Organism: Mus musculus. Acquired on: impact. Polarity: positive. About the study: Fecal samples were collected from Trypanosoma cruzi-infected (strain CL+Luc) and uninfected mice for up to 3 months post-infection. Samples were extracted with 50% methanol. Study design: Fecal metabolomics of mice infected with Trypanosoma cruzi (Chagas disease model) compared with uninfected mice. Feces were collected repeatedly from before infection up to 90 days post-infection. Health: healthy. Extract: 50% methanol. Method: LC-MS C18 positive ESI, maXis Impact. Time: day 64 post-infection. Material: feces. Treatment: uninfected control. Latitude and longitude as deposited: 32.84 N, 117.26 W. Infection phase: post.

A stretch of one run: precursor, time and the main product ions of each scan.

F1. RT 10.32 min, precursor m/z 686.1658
BEGIN PEAKS
117.0950 <136>
157.1257 <81>
313.2020 <89>
381.2393 <117>
389.2540 <151>
391.2329 <91>
409.2702 <116>
410.2591 <83>
439.2792 <132>
439.7834 <81>
447.2950 <179>
449.2717 <78>
467.3088 <93>
468.3015 <111>
497.3265 <114>
505.3360 <154>
563.3753 <135>
565.3620 <87>
621.4208 <157>
623.4008 <90>
679.4626 <186>
681.4428 <117>
682.4543 <607>
682.7888 <999>
682.9489 <79>
683.1248 <761>
683.4553 <345>
683.7908 <151>
END PEAKS

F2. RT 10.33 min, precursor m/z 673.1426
BEGIN PEAKS
117.0952 <913>
175.1363 <703>
389.2525 <966>
405.2462 <564>
409.2690 <597>
446.2873 <667>
447.2930 <999>
505.3362 <937>
563.3795 <710>
621.4181 <659>
671.4399 <646>
END PEAKS

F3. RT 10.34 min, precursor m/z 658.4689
BEGIN PEAKS
87.0481 <532>
99.0848 <386>
108.0904 <574>
115.0800 <457>
117.0950 <944>
157.1260 <624>
166.1328 <300>
175.1364 <537>
186.1274 <443>
233.1785 <412>
313.2009 <310>
331.2114 <376>
371.2445 <340>
380.2472 <419>
389.2515 <831>
405.2499 <432>
419.2630 <500>
424.2734 <442>
429.2820 <340>
438.2914 <317>
447.2928 <999>
453.2957 <378>
463.2885 <375>
467.3129 <339>
482.3182 <314>
505.3374 <899>
563.3764 <497>
593.3854 <337>
621.4207 <559>
651.4274 <380>
END PEAKS

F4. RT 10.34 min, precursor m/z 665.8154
BEGIN PEAKS
117.0948 <719>
133.0890 <332>
157.1264 <292>
175.1361 <412>
186.1279 <310>
233.1783 <300>
313.2012 <288>
347.2043 <323>
359.2263 <331>
380.2495 <495>
388.2470 <657>
389.2523 <705>
402.2599 <269>
405.2484 <577>
409.2700 <753>
417.2659 <693>
417.7701 <354>
424.2720 <304>
433.2777 <277>
438.2901 <624>
446.2886 <999>
446.7900 <386>
447.2924 <792>
463.2901 <458>
467.3093 <492>
475.3096 <746>
475.8124 <352>
496.3337 <272>
504.3296 <463>
504.8301 <322>
505.3344 <513>
533.3478 <395>
562.3708 <351>
563.3787 <368>
621.4192 <309>
663.4385 <391>
END PEAKS

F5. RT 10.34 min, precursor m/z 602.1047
BEGIN PEAKS
117.0954 <615>
157.1069 <301>
175.1368 <508>
186.1282 <267>
233.1796 <290>
313.2020 <498>
322.2061 <206>
331.2109 <280>
342.2231 <229>
351.2286 <499>
371.2429 <385>
380.2496 <751>
380.7509 <278>
389.2536 <967>
390.2572 <188>
409.2698 <889>
409.7717 <400>
410.2738 <180>
429.2829 <201>
438.2904 <960>
438.7932 <485>
447.2946 <999>
448.2993 <225>
466.3029 <150>
467.3130 <698>
467.8124 <377>
496.3322 <560>
496.8314 <286>
505.3369 <451>
506.3370 <166>
525.3511 <282>
525.8557 <200>
545.3687 <216>
563.3778 <311>
574.3919 <163>
583.3923 <174>
END PEAKS

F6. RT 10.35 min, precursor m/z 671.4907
BEGIN PEAKS
117.0956 <475>
175.1360 <324>
233.1782 <282>
347.2048 <240>
388.2446 <330>
389.2529 <551>
405.2472 <359>
409.2713 <295>
417.2661 <362>
438.2888 <323>
446.2847 <360>
447.2964 <520>
463.2910 <276>
475.3094 <360>
504.3311 <273>
504.8316 <260>
505.3378 <520>
533.3476 <241>
563.3774 <565>
621.4224 <367>
637.4124 <261>
667.7787 <378>
668.1154 <999>
668.4525 <887>
668.7832 <315>
END PEAKS

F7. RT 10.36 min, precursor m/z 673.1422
BEGIN PEAKS
117.0943 <633>
388.2458 <462>
389.2537 <661>
409.2692 <536>
417.2662 <440>
438.2881 <446>
446.2896 <533>
447.2954 <999>
504.3280 <476>
505.3359 <590>
563.3778 <509>
621.4196 <502>
671.4402 <459>
END PEAKS

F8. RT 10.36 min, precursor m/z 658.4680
BEGIN PEAKS
108.0897 <483>
117.0951 <913>
175.1365 <709>
389.2517 <762>
395.2536 <586>
409.2703 <483>
419.2626 <596>
424.2760 <512>
447.2948 <999>
482.3147 <486>
505.3352 <808>
563.3759 <771>
593.3847 <458>
621.4211 <761>
651.4272 <542>
END PEAKS

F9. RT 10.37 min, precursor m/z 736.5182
BEGIN PEAKS
99.0849 <716>
117.0945 <999>
133.0887 <672>
157.1276 <667>
175.1363 <868>
177.1177 <575>
233.1777 <614>
433.2794 <585>
439.2811 <577>
468.3008 <630>
679.4572 <609>
721.4895 <588>
END PEAKS

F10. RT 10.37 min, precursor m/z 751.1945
BEGIN PEAKS
99.0856 <564>
115.0805 <378>
117.0948 <679>
144.0814 <462>
175.1383 <703>
233.1740 <376>
380.2464 <349>
389.2530 <528>
409.2716 <400>
438.2899 <410>
447.2949 <555>
467.3126 <390>
496.3340 <312>
505.3268 <786>
534.3427 <449>
563.3719 <475>
621.4138 <618>
673.1249 <405>
673.4579 <358>
679.4598 <658>
721.8271 <528>
736.1625 <999>
736.4968 <850>
736.8286 <639>
737.5021 <400>
749.5190 <311>
END PEAKS

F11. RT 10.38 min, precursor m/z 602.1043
BEGIN PEAKS
117.0950 <561>
157.1074 <264>
157.1265 <161>
175.1364 <445>
186.1279 <291>
233.1775 <241>
313.2010 <430>
322.2049 <214>
331.2123 <396>
342.2220 <293>
351.2289 <437>
351.7315 <166>
371.2424 <490>
380.2479 <953>
380.7490 <313>
389.2516 <999>
390.2542 <221>
409.2693 <812>
409.7698 <553>
429.2867 <234>
438.2873 <960>
438.7923 <493>
439.2941 <216>
447.2934 <984>
448.2982 <287>
467.3106 <724>
467.8143 <304>
496.3318 <602>
496.8329 <313>
503.3218 <175>
505.3363 <607>
525.3538 <378>
525.8513 <197>
554.3754 <175>
554.8752 <188>
563.3772 <329>
END PEAKS

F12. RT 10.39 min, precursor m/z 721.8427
BEGIN PEAKS
99.0847 <800>
108.0907 <590>
115.0797 <668>
117.0943 <999>
157.1253 <788>
175.1362 <990>
389.2496 <497>
417.2679 <652>
424.2794 <538>
446.2873 <607>
447.2969 <591>
475.3060 <627>
482.3128 <537>
673.1243 <553>
709.4768 <485>
718.1586 <504>
719.4753 <535>
END PEAKS

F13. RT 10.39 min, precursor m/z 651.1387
BEGIN PEAKS
99.0851 <265>
117.0950 <637>
175.1352 <587>
186.1277 <301>
337.2119 <288>
351.2278 <325>
361.2235 <395>
366.2310 <579>
371.2405 <305>
373.2409 <273>
380.2481 <680>
380.7485 <337>
389.2533 <658>
395.2523 <712>
395.7563 <286>
409.2676 <649>
409.7741 <292>
419.2645 <569>
424.2760 <963>
424.7776 <416>
431.2834 <334>
438.2912 <748>
447.2964 <722>
453.2971 <719>
453.7948 <417>
460.3032 <363>
467.3094 <629>
477.3043 <419>
482.3165 <855>
482.8188 <383>
496.3319 <415>
505.3339 <385>
511.3393 <542>
535.3457 <267>
540.3596 <352>
649.4291 <999>
END PEAKS

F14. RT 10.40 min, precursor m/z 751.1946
BEGIN PEAKS
117.0939 <599>
144.0800 <345>
349.1848 <388>
389.2484 <635>
409.2695 <357>
447.2875 <908>
447.7813 <346>
476.2971 <468>
505.3274 <723>
534.3403 <509>
563.3686 <558>
563.8623 <354>
592.3823 <403>
621.4229 <724>
672.7954 <269>
679.4597 <643>
697.4409 <346>
721.4920 <689>
721.8237 <766>
722.1552 <484>
736.1609 <878>
736.4969 <999>
736.8369 <525>
737.5061 <558>
END PEAKS

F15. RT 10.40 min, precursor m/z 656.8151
BEGIN PEAKS
117.0951 <599>
175.1372 <480>
361.2212 <411>
366.2353 <370>
371.2444 <407>
389.2514 <579>
395.2540 <452>
409.2697 <557>
419.2651 <534>
424.2757 <599>
438.2858 <490>
447.2946 <999>
453.2970 <599>
467.3098 <356>
477.3058 <361>
482.3158 <501>
505.3365 <720>
511.3387 <502>
535.3464 <331>
540.3596 <329>
563.3810 <732>
593.3870 <346>
621.4191 <718>
651.4266 <377>
653.4431 <567>
653.7772 <677>
END PEAKS

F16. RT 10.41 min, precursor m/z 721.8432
BEGIN PEAKS
99.0851 <646>
117.0948 <974>
157.1256 <679>
175.1372 <999>
389.2513 <653>
403.2490 <639>
447.2938 <948>
461.2932 <660>
490.3146 <726>
505.3365 <641>
563.3786 <616>
621.4170 <811>
END PEAKS

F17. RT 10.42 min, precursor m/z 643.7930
BEGIN PEAKS
87.0491 <497>
99.0845 <540>
108.0908 <612>
115.0801 <522>
117.0958 <917>
157.1073 <386>
157.1262 <310>
175.1360 <673>
233.1798 <324>
313.2003 <360>
371.2426 <382>
375.2373 <404>
389.2514 <693>
402.2614 <324>
409.2692 <355>
419.2619 <333>
431.2799 <434>
433.2810 <503>
438.2921 <471>
447.2918 <999>
491.3223 <390>
505.3359 <591>
563.3754 <550>
621.4192 <540>
END PEAKS

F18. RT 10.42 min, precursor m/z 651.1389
BEGIN PEAKS
117.0950 <889>
175.1374 <520>
313.2033 <603>
351.2276 <614>
361.2219 <703>
366.2343 <615>
373.2450 <442>
380.2492 <608>
389.2546 <651>
395.2542 <863>
395.7549 <316>
402.2600 <335>
409.2686 <813>
409.7717 <371>
419.2626 <661>
424.2752 <815>
424.7765 <420>
431.2792 <507>
438.2903 <716>
438.7929 <359>
447.2953 <675>
453.2951 <999>
453.7972 <540>
467.3113 <592>
477.3071 <549>
482.3159 <816>
482.8179 <421>
489.3222 <321>
496.3338 <490>
505.3356 <406>
511.3359 <398>
525.3512 <319>
540.3602 <319>
563.3782 <356>
569.3792 <327>
649.4269 <959>
END PEAKS

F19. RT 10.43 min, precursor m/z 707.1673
BEGIN PEAKS
87.0487 <449>
99.0850 <433>
108.0905 <438>
115.0796 <606>
117.0950 <999>
157.1260 <516>
175.1378 <731>
233.1778 <486>
361.2225 <398>
395.2509 <446>
424.2767 <493>
447.2925 <443>
477.3047 <498>
482.3116 <408>
505.3306 <480>
651.4291 <421>
658.7813 <461>
679.4641 <391>
687.7952 <442>
705.4895 <746>
END PEAKS

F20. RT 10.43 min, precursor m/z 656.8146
BEGIN PEAKS
117.0947 <583>
175.1365 <511>
331.2121 <399>
361.2206 <344>
389.2516 <647>
409.2693 <423>
419.2648 <511>
424.2740 <607>
438.2907 <336>
447.2944 <823>
453.2965 <683>
477.3064 <425>
482.3143 <458>
491.3177 <343>
496.3329 <399>
505.3348 <689>
563.3769 <459>
593.3873 <479>
621.4185 <588>
651.4323 <550>
653.1844 <389>
653.4397 <999>
653.6830 <515>
653.7775 <731>
END PEAKS

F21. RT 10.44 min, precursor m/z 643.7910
BEGIN PEAKS
99.0850 <490>
108.0908 <494>
117.0946 <915>
157.1259 <588>
175.1371 <641>
375.2366 <530>
389.2527 <812>
431.2842 <519>
433.2821 <654>
447.2942 <999>
491.3222 <537>
505.3362 <785>
549.3635 <493>
563.3763 <519>
607.4017 <481>
621.4177 <850>
END PEAKS

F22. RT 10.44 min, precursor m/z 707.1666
BEGIN PEAKS
99.0845 <702>
115.0806 <710>
117.0942 <999>
133.0892 <616>
175.1370 <728>
395.2533 <598>
409.2719 <648>
439.2762 <794>
447.2934 <880>
468.2981 <621>
505.3369 <623>
621.4203 <731>
651.4321 <650>
679.4595 <693>
705.4900 <640>
END PEAKS

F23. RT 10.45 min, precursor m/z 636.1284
BEGIN PEAKS
117.0953 <654>
175.1364 <427>
186.1278 <288>
313.2003 <322>
322.2081 <239>
351.2285 <252>
371.2453 <406>
373.2408 <654>
373.7418 <263>
375.2366 <522>
380.2483 <599>
389.2510 <591>
402.2623 <999>
402.7641 <316>
409.2690 <856>
409.7709 <357>
429.2840 <267>
431.2827 <921>
431.7842 <414>
433.2798 <530>
438.2932 <714>
438.7933 <297>
447.2955 <787>
460.3027 <805>
460.8035 <304>
467.3115 <500>
467.8127 <317>
489.3245 <593>
489.8252 <287>
491.3230 <354>
496.3321 <321>
505.3351 <466>
518.3436 <438>
525.3524 <321>
549.3636 <275>
563.3773 <283>
END PEAKS

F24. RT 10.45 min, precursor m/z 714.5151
BEGIN PEAKS
117.0957 <912>
151.0899 <429>
157.1064 <397>
175.1362 <674>
186.1272 <450>
319.1761 <478>
351.2253 <558>
374.2296 <602>
377.2189 <399>
380.2490 <432>
389.2531 <593>
403.2479 <543>
409.2698 <553>
410.2625 <433>
432.2724 <744>
438.2882 <564>
439.2841 <462>
447.2938 <860>
461.2941 <618>
467.3112 <515>
468.3024 <479>
490.3152 <627>
505.3383 <468>
519.3341 <695>
548.3602 <425>
563.3775 <415>
577.3758 <399>
658.1124 <999>
658.4507 <986>
658.7820 <523>
692.1335 <550>
692.4734 <940>
692.8034 <729>
693.1442 <400>
712.1349 <494>
712.4803 <584>
END PEAKS

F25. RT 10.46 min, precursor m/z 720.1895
BEGIN PEAKS
117.0961 <149>
133.0905 <76>
157.1253 <94>
175.1367 <103>
233.1768 <77>
351.2260 <94>
389.2537 <113>
403.2516 <96>
409.2695 <126>
432.2721 <132>
438.2917 <105>
447.2955 <181>
461.2944 <90>
467.3114 <84>
468.3010 <109>
490.3155 <154>
505.3357 <145>
519.3423 <88>
563.3766 <149>
621.4211 <135>
679.4588 <121>
716.1442 <124>
716.4789 <906>
716.8121 <999>
717.1481 <801>
717.4836 <321>
717.8162 <160>
END PEAKS

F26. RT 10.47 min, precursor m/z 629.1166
BEGIN PEAKS
81.0369 <255>
87.0482 <477>
99.0843 <266>
108.0905 <667>
115.0791 <282>
117.0956 <657>
137.1113 <301>
157.1268 <583>
175.1354 <626>
233.1769 <321>
313.1982 <287>
351.2259 <262>
371.2483 <313>
389.2529 <930>
409.2689 <370>
438.2892 <399>
447.2941 <940>
467.3105 <321>
496.3320 <352>
505.3372 <764>
549.3683 <232>
563.3763 <614>
564.3823 <308>
607.4077 <245>
621.4163 <762>
622.4210 <314>
627.4192 <999>
END PEAKS

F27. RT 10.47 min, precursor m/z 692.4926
BEGIN PEAKS
87.0472 <429>
108.0909 <584>
115.0801 <525>
117.0952 <999>
133.0893 <450>
157.1266 <566>
175.1365 <820>
233.1774 <470>
313.2019 <440>
389.2525 <763>
402.2574 <412>
409.2720 <534>
417.2629 <546>
431.2791 <430>
446.2890 <417>
447.2929 <688>
504.3328 <680>
505.3373 <593>
563.3770 <575>
621.4253 <385>
672.7853 <701>
673.1220 <835>
675.4481 <567>
679.4590 <496>
690.1415 <421>
END PEAKS

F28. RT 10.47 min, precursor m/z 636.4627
BEGIN PEAKS
99.0845 <447>
117.0950 <823>
175.1349 <348>
186.1280 <381>
233.1799 <313>
313.2021 <414>
331.2126 <309>
351.2281 <353>
371.2426 <349>
373.2387 <717>
375.2371 <641>
380.2491 <641>
389.2529 <862>
402.2607 <809>
402.7613 <416>
409.2698 <685>
409.7693 <396>
431.2816 <999>
431.7855 <366>
433.2789 <815>
438.2903 <771>
438.7924 <343>
447.2925 <922>
460.3039 <870>
460.8036 <457>
467.3099 <795>
489.3237 <838>
489.8263 <391>
491.3221 <443>
496.3337 <460>
505.3372 <611>
518.3444 <447>
525.3527 <349>
547.3618 <357>
563.3793 <320>
621.4216 <321>
END PEAKS

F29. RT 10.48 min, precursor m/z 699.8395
BEGIN PEAKS
115.0800 <360>
117.0949 <736>
175.1384 <480>
177.1150 <448>
333.1906 <435>
351.2257 <377>
380.2471 <543>
381.2373 <590>
389.2522 <725>
391.2332 <602>
402.2586 <383>
409.2677 <604>
409.7715 <371>
410.2588 <747>
417.2681 <406>
431.2831 <370>
438.2918 <684>
439.2820 <865>
446.2890 <433>
447.2939 <767>
449.2760 <382>
467.3111 <480>
468.3013 <918>
468.8057 <418>
496.3328 <458>
497.3222 <915>
505.3348 <647>
526.3450 <632>
526.8501 <377>
643.4383 <852>
643.7703 <999>
644.1060 <719>
679.4619 <381>
697.2073 <357>
697.4596 <779>
697.7956 <471>
END PEAKS

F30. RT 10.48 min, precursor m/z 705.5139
BEGIN PEAKS
87.0490 <112>
115.0808 <119>
117.0941 <204>
157.1259 <135>
175.1372 <183>
389.2531 <169>
409.2686 <157>
410.2627 <136>
410.7644 <114>
438.2907 <135>
439.2805 <183>
447.2917 <255>
467.3088 <114>
468.3012 <190>
468.8026 <112>
497.3227 <159>
505.3332 <253>
526.3433 <133>
563.3751 <209>
621.4167 <126>
623.3976 <129>
679.4587 <179>
681.4395 <170>
701.8069 <619>
702.1384 <999>
702.4744 <851>
702.8058 <427>
703.1460 <135>
END PEAKS

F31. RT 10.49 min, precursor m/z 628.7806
BEGIN PEAKS
108.0903 <603>
117.0950 <853>
175.1357 <541>
313.2001 <433>
380.2509 <422>
389.2527 <814>
409.2698 <435>
438.2905 <563>
447.2950 <995>
448.2983 <418>
467.3105 <467>
505.3368 <889>
563.3793 <863>
621.4197 <999>
END PEAKS

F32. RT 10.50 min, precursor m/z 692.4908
BEGIN PEAKS
108.0904 <732>
115.0794 <664>
117.0948 <999>
157.1261 <623>
175.1359 <703>
388.2452 <586>
389.2520 <857>
417.2707 <598>
446.2888 <594>
447.2934 <985>
475.3067 <864>
505.3338 <932>
563.3751 <776>
621.4229 <705>
679.4620 <593>
END PEAKS

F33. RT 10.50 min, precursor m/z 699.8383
BEGIN PEAKS
115.0802 <394>
117.0952 <952>
157.1271 <471>
175.1357 <424>
313.2010 <439>
371.2400 <456>
380.2475 <469>
381.2371 <674>
389.2535 <726>
391.2332 <429>
409.2683 <641>
410.2592 <763>
431.2790 <440>
438.2893 <999>
438.7912 <467>
439.2816 <995>
447.2926 <814>
449.2743 <420>
467.3102 <559>
468.3019 <919>
468.8011 <401>
496.3351 <420>
497.3210 <831>
497.8221 <418>
505.3358 <386>
526.3428 <661>
555.3623 <443>
643.4387 <743>
643.7693 <970>
644.1063 <550>
677.4600 <778>
677.7935 <796>
678.1313 <638>
679.4594 <436>
697.2068 <448>
697.4619 <826>
END PEAKS

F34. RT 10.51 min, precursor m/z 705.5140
BEGIN PEAKS
117.0943 <242>
157.1268 <132>
175.1352 <161>
177.1186 <130>
380.2488 <141>
381.2417 <128>
389.2525 <253>
409.2683 <170>
410.2611 <171>
438.2884 <194>
438.7883 <119>
439.2803 <144>
439.7826 <122>
447.2960 <241>
449.2733 <141>
467.3087 <215>
468.3028 <204>
497.3213 <133>
505.3370 <217>
526.3409 <182>
555.3620 <127>
563.3776 <260>
621.4180 <185>
679.4624 <188>
681.4520 <154>
701.8013 <538>
702.1372 <999>
702.4734 <892>
702.8063 <488>
703.1445 <210>
END PEAKS

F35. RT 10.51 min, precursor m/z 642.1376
BEGIN PEAKS
117.0949 <739>
175.1379 <376>
375.2375 <494>
380.2489 <471>
389.2510 <729>
402.2643 <515>
409.2685 <377>
431.2827 <523>
433.2798 <755>
438.2946 <396>
447.2954 <999>
460.3050 <644>
467.3102 <429>
489.3206 <438>
491.3190 <396>
505.3379 <672>
518.3473 <421>
549.3592 <381>
563.3735 <659>
621.4176 <632>
638.9271 <413>
639.1049 <500>
639.4348 <488>
END PEAKS

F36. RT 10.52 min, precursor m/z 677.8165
BEGIN PEAKS
81.0356 <152>
87.0487 <170>
99.0852 <177>
108.0892 <339>
115.0785 <210>
117.0954 <378>
137.1122 <186>
157.1252 <279>
175.1369 <340>
186.1276 <170>
233.1777 <224>
313.1989 <156>
347.2063 <146>
361.2229 <157>
380.2477 <145>
389.2530 <227>
395.2540 <146>
405.2489 <150>
419.2666 <227>
424.2733 <175>
438.2907 <168>
447.2916 <340>
505.3354 <255>
563.3766 <169>
593.3845 <144>
621.4197 <155>
658.1094 <150>
674.9448 <880>
675.1949 <999>
675.4481 <761>
675.6960 <483>
675.9459 <207>
END PEAKS

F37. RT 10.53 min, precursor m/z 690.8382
BEGIN PEAKS
117.0956 <482>
157.1247 <314>
175.1360 <367>
186.1265 <254>
233.1786 <275>
347.2038 <264>
388.2441 <310>
389.2517 <411>
405.2478 <366>
409.2677 <357>
417.2657 <348>
438.2895 <298>
446.2871 <533>
447.2933 <643>
463.2875 <312>
504.3309 <323>
505.3370 <465>
521.3308 <242>
562.3715 <243>
563.3783 <481>
579.3735 <242>
621.4172 <477>
637.4159 <314>
679.4605 <471>
687.1263 <334>
687.4600 <999>
687.7985 <916>
688.1316 <768>
688.4711 <374>
END PEAKS

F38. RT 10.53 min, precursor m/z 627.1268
BEGIN PEAKS
117.0946 <530>
175.1366 <509>
233.1763 <283>
331.2097 <344>
351.2269 <283>
371.2452 <333>
380.2477 <486>
389.2523 <889>
409.2690 <773>
409.7691 <329>
438.2894 <539>
438.7911 <363>
447.2946 <999>
448.2973 <300>
467.3126 <440>
467.8144 <284>
496.3320 <387>
505.3367 <975>
525.3535 <393>
563.3775 <831>
621.4208 <892>
622.4256 <311>
624.0937 <409>
624.4227 <535>
END PEAKS

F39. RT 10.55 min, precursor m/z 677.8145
BEGIN PEAKS
87.0485 <301>
99.0855 <377>
108.0896 <295>
115.0800 <289>
117.0958 <508>
157.1270 <346>
175.1367 <607>
233.1781 <260>
313.1992 <284>
361.2239 <239>
389.2528 <520>
395.2502 <246>
409.2687 <310>
419.2627 <308>
424.2745 <354>
438.2865 <293>
447.2919 <538>
477.3084 <245>
482.3155 <263>
496.3265 <243>
505.3338 <462>
563.3782 <343>
621.4163 <371>
651.4298 <279>
674.9430 <632>
675.1931 <999>
675.4448 <824>
675.6956 <442>
675.9513 <339>
END PEAKS

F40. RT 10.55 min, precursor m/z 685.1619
BEGIN PEAKS
117.0949 <693>
157.1069 <338>
175.1363 <704>
186.1274 <427>
313.2003 <380>
347.2052 <355>
351.2264 <417>
359.2263 <432>
380.2467 <459>
388.2458 <680>
389.2523 <626>
405.2462 <691>
409.2676 <750>
417.2662 <929>
424.2764 <396>
438.2906 <771>
446.2873 <817>
446.7905 <551>
447.2910 <999>
453.2956 <475>
460.3036 <320>
463.2872 <338>
467.3105 <648>
475.3071 <796>
475.8114 <413>
496.3301 <362>
504.3306 <781>
505.3333 <690>
521.3303 <406>
525.3464 <351>
533.3485 <567>
533.8501 <357>
562.3659 <394>
563.3739 <381>
628.7598 <337>
679.4619 <352>
END PEAKS
